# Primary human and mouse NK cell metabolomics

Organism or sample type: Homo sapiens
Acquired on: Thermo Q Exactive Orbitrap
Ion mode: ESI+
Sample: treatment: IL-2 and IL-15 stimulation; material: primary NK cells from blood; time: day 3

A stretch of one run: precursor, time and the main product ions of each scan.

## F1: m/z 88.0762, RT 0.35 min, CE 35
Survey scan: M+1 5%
strong (>30%): 88.076
medium (5-30%): 70.066
weak (<5%): 55.075 61.078

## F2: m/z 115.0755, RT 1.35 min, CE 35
strong (>30%): 70.066 74.928 80.995 85.022 88.077 92.949

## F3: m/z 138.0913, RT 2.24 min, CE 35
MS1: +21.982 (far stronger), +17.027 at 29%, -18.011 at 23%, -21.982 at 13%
strong (>30%): 138.091
weak (<5%): 62.938 110.072

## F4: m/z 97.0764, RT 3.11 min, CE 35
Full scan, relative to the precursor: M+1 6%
strong (>30%): 97.076
weak (<5%): 56.050

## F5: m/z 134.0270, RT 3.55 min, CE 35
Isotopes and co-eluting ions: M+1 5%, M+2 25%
strong (>30%): 80.050 80.083 90.018 91.055 100.115 114.027 119.036 120.033

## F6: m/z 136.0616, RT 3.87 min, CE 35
strong (>30%): 53.127 71.728 73.726 120.872

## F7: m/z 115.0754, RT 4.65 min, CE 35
strong (>30%): 70.066 83.933 84.045 88.077 92.949

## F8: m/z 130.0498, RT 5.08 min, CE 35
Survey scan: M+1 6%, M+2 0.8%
strong (>30%): 84.045
medium (5-30%): 130.050

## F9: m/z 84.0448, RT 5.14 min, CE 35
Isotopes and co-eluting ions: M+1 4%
strong (>30%): 84.045
medium (5-30%): 56.050

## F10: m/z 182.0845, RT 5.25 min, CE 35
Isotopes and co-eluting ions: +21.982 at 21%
strong (>30%): 110.072 156.077
medium (5-30%): 50.070 94.928

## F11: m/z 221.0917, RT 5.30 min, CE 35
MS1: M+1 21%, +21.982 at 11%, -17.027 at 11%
strong (>30%): 96.009 104.072 129.052 176.090

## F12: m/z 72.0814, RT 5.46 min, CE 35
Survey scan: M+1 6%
strong (>30%): 72.081
medium (5-30%): 57.058
weak (<5%): 56.050

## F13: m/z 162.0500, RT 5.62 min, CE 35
strong (>30%): 162.050
medium (5-30%): 50.324 61.160 93.203

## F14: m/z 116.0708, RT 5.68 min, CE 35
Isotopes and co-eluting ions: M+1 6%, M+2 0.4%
strong (>30%): 70.066 116.071

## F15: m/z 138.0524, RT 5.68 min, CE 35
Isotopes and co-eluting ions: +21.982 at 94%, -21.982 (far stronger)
strong (>30%): 111.056 121.130 122.097 125.015

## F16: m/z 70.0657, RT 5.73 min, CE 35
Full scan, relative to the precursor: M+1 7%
strong (>30%): 70.066
weak (<5%): 68.050

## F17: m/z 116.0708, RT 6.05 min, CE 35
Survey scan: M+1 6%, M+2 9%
strong (>30%): 70.066 116.071

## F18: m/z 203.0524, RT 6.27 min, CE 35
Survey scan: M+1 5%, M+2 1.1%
strong (>30%): 203.053
medium (5-30%): 60.375 70.066 72.524 86.159 91.801 99.163 112.113 122.665 196.463
weak (<5%): 50.421 90.846

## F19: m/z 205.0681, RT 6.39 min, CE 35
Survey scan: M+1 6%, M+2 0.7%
strong (>30%): 205.068
medium (5-30%): 149.024
weak (<5%): 50.128 82.408

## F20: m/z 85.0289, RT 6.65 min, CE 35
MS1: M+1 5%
strong (>30%): 85.029
medium (5-30%): 57.034

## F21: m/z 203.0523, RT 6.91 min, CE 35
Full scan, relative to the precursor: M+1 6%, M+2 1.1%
strong (>30%): 203.052
weak (<5%): 82.462 91.220 93.600 96.481 137.565 143.019

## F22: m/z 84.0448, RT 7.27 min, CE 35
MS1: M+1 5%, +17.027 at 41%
strong (>30%): 84.045
medium (5-30%): 56.050

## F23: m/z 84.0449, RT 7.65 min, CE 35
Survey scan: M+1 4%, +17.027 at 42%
strong (>30%): 84.045
medium (5-30%): 56.050

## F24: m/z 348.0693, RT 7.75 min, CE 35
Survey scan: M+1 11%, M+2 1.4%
strong (>30%): 136.062
medium (5-30%): 97.029

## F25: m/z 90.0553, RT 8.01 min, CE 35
strong (>30%): 72.081
medium (5-30%): 70.066

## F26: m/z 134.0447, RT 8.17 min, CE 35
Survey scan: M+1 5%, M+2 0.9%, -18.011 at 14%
strong (>30%): 72.947 74.024 76.029 88.040 90.044 91.055 106.980 108.082

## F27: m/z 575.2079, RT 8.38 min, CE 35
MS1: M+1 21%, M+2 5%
strong (>30%): 144.993 234.077
medium (5-30%): 112.074

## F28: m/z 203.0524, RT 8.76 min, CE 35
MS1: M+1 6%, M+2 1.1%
strong (>30%): 203.052
medium (5-30%): 112.113 128.954 129.139 161.097
weak (<5%): 58.008 64.979 130.980

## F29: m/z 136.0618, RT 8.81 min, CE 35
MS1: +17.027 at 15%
strong (>30%): 136.062
weak (<5%): 81.022 95.029

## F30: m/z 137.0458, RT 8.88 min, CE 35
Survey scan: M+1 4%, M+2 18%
strong (>30%): 137.046
weak (<5%): 81.071 94.114
